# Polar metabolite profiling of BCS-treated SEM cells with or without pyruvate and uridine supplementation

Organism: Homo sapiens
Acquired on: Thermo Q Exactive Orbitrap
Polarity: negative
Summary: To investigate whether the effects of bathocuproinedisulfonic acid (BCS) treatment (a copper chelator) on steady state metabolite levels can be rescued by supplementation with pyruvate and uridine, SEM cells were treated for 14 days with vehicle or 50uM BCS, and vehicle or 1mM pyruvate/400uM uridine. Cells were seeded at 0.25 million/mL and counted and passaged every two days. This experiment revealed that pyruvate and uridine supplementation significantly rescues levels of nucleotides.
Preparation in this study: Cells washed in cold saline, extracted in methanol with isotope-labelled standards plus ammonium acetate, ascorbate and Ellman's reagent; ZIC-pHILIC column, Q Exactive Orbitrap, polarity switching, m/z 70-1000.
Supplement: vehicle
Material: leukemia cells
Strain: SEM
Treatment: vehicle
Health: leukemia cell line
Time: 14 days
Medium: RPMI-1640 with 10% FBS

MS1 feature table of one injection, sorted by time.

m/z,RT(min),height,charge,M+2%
235.170,5.96,9.5e4,-,-
394.923,5.98,4.5e5,-,-
410.046,5.99,3.1e5,-,-
114.019,5.99,1.7e5,-,-
245.039,5.99,1.7e5,-,-
407.027,5.99,1.7e5,-,-
297.153,5.99,1.4e5,-,-
277.975,5.99,1.4e5,-,-
405.047,5.99,1.4e5,-,-
154.981,5.99,1.4e5,-,-
167.988,5.99,1.0e5,-,-
389.017,5.99,1.0e5,-,-
241.020,5.99,9.0e4,-,-
159.066,5.99,8.3e4,-,-
326.188,5.99,8.1e4,-,-
608.974,6.01,1.4e5,-,-
400.032,6.01,9.9e4,-,-
760.968,6.01,1.1e6,-,-
117.019,6.01,5.4e5,-,-
325.184,6.01,2.2e5,-,-
418.043,6.01,2.0e5,-,-
509.033,6.01,1.6e5,-,-
605.004,6.01,9.8e4,-,-
111.994,6.01,9.3e4,-,-
364.052,6.03,1.1e6,-,-
365.036,6.03,8.5e5,-,-
275.037,6.03,1.2e5,-,-
87.009,6.04,1.2e6,-,-
226.996,6.04,6.8e5,-,-
115.003,6.04,5.1e5,-,-
229.976,6.04,3.5e5,-,-
118.014,6.04,3.3e5,-,-
131.091,6.04,3.3e5,-,-
100.012,6.04,2.8e5,-,-
88.988,6.04,2.3e5,-,-
84.332,6.04,2.2e5,-,-
527.042,6.04,2.2e5,-,-
172.025,6.04,2.2e5,-,-
161.009,6.04,2.0e5,-,-
422.003,6.04,1.8e5,-,-
146.017,6.04,1.6e5,-,-
372.026,6.04,1.5e5,-,-
171.066,6.04,1.4e5,-,-
200.986,6.04,1.1e5,-,-
762.971,6.04,9.1e4,-,-
166.044,6.04,9.0e4,-,-
377.054,6.04,8.1e4,-,-
290.012,6.04,6.8e4,-,-
407.061,6.04,6.3e4,-,-
373.022,6.06,3.6e5,-,-
384.050,6.06,2.3e5,-,-
369.007,6.06,1.5e5,-,-
382.063,6.06,1.1e5,-,-
83.014,6.06,1.3e6,-,-
174.984,6.06,4.5e5,-,-
153.992,6.06,4.0e5,-,-
390.048,6.06,4.0e5,-,-
151.981,6.06,3.7e5,-,-
197.977,6.06,2.4e5,-,-
365.055,6.06,2.3e5,-,-
564.021,6.06,1.9e5,-,-
425.003,6.06,1.8e5,-,-
265.148,6.06,1.8e5,-,-
226.012,6.06,1.4e5,-,-
222.982,6.06,1.3e5,-,-
367.989,6.06,1.1e5,-,-
205.160,6.06,9.4e4,-,-
384.098,6.06,8.7e4,-,-
406.994,6.06,8.4e4,-,-
417.949,6.06,7.6e4,-,-
583.062,6.08,8.5e4,-,-
101.024,6.09,1.0e6,-,-
208.986,6.09,4.4e5,-,-
124.988,6.09,3.8e5,-,-
761.970,6.09,3.2e5,-,-
153.990,6.09,1.6e5,-,-
381.078,6.09,1.5e5,-,-
287.005,6.09,1.4e5,-,-
103.003,6.09,1.2e5,-,-
261.150,6.09,1.1e5,-,-
480.071,6.09,7.4e4,-,-
366.040,6.11,1.2e5,-,-
503.195,6.11,7.1e4,-,-
71.014,6.11,8.4e5,-,-
127.004,6.11,4.0e5,-,-
539.010,6.11,1.8e5,-,-
129.023,6.11,1.8e5,-,-
100.004,6.11,1.4e5,-,-
158.127,6.11,9.9e4,-,-
372.956,6.11,9.8e4,-,-
158.998,6.11,9.7e4,-,-
599.019,6.13,1.6e5,-,-
231.982,6.14,4.3e5,-,-
87.885,6.14,3.8e5,-,-
112.012,6.14,3.6e5,-,-
351.978,6.14,3.2e5,-,-
242.982,6.14,2.8e5,-,-
394.760,6.14,2.5e5,-,-
228.993,6.14,2.3e5,-,-
205.035,6.14,2.2e5,-,-
200.019,6.14,2.1e5,-,-
129.024,6.14,1.9e5,-,-
86.033,6.14,1.6e5,-,-
98.025,6.14,1.4e5,-,-
288.041,6.14,1.4e5,-,-
145.050,6.14,1.4e5,-,-
402.060,6.14,9.7e4,-,-
244.007,6.14,9.7e4,-,-
287.922,6.14,8.7e4,-,-
517.211,6.14,8.5e4,-,-
141.019,6.14,8.1e4,-,-
248.080,6.14,7.7e4,-,-
269.212,6.14,7.0e4,-,-
387.018,6.14,6.7e4,-,-
278.982,6.14,6.1e4,-,-
538.012,6.16,5.2e5,-,-
123.009,6.16,3.1e5,-,-
73.029,6.16,2.8e5,-,-
573.031,6.16,1.8e5,-,-
142.014,6.16,1.3e5,-,-
241.217,6.16,1.1e5,-,-
813.925,6.16,1.1e5,-,-
157.051,6.16,9.3e4,-,-
232.007,6.16,7.2e4,-,-
250.144,6.16,7.1e4,-,-
362.808,6.16,6.1e4,-,-
419.068,6.18,1.1e5,-,-
558.023,6.18,8.5e4,-,-
246.019,6.19,3.5e5,-,-
321.046,6.19,2.3e5,-,-
129.014,6.19,1.6e5,-,-
395.172,6.19,1.4e5,-,-
294.179,6.19,1.1e5,-,-
411.047,6.19,1.0e5,-,-
156.001,6.19,1.0e5,-,-
190.040,6.19,7.9e4,-,-
269.248,6.19,5.8e4,-,-
395.035,6.20,1.1e5,-,-
209.030,6.21,8.6e5,1,-
408.046,6.21,5.8e5,-,-
401.057,6.21,5.1e5,-,-
289.037,6.21,4.6e5,-,-
393.037,6.21,3.8e5,-,-
427.054,6.21,3.1e5,-,-
106.996,6.21,2.4e5,-,-
80.780,6.21,2.0e5,-,-
274.997,6.21,1.8e5,-,-
577.003,6.21,1.5e5,-,-
135.971,6.21,1.3e5,-,-
131.035,6.21,1.2e5,-,-
307.047,6.21,1.1e5,-,-
308.989,6.21,8.3e4,-,-
118.041,6.21,7.8e4,-,-
90.750,6.21,7.3e4,-,-
144.111,6.21,6.9e4,-,-
782.949,6.21,6.8e4,-,-
400.033,6.21,6.7e4,-,-
574.036,6.21,6.2e4,-,-
780.951,6.23,3.5e5,-,-
382.982,6.23,1.1e5,-,-
187.097,6.23,9.4e4,-,-
128.980,6.23,6.5e4,-,-
197.977,6.26,1.6e5,-,-
369.002,6.26,1.3e5,-,-
185.155,6.26,1.2e5,-,-
169.087,6.26,1.2e5,-,-
595.981,6.26,1.0e5,-,-
200.986,6.26,1.0e5,-,-
233.015,6.26,9.6e4,-,-
291.007,6.26,8.6e4,-,-
385.978,6.26,7.7e4,-,-
118.030,6.26,7.7e4,-,-
200.010,6.26,7.5e4,-,-
245.038,6.26,6.6e4,-,-
394.986,6.28,3.0e5,-,-
781.954,6.28,1.4e5,-,-
124.022,6.28,9.9e4,-,-
290.012,6.28,6.5e4,-,-
557.023,6.31,2.2e5,-,-
406.043,6.31,1.4e5,-,-
185.082,6.31,1.1e5,-,-
116.983,6.31,1.0e5,-,-
281.014,6.31,6.1e4,-,-
338.015,6.33,1.9e5,-,-
158.127,6.33,9.5e4,-,-
394.748,6.33,5.9e4,-,-
275.043,6.35,1.2e5,-,-
333.019,6.35,6.3e4,-,-
350.975,6.36,1.1e6,-,-
173.082,6.36,1.1e5,-,-
394.758,6.36,1.0e5,-,-
426.069,6.36,8.9e4,-,-
205.160,6.36,7.5e4,-,-
232.007,6.36,6.4e4,-,-
154.047,6.36,6.3e4,-,-
135.045,6.36,6.0e4,-,-
203.082,6.38,5.3e5,-,-
563.007,6.38,1.8e5,-,-
98.025,6.38,1.3e5,-,-
121.050,6.38,8.0e4,-,-
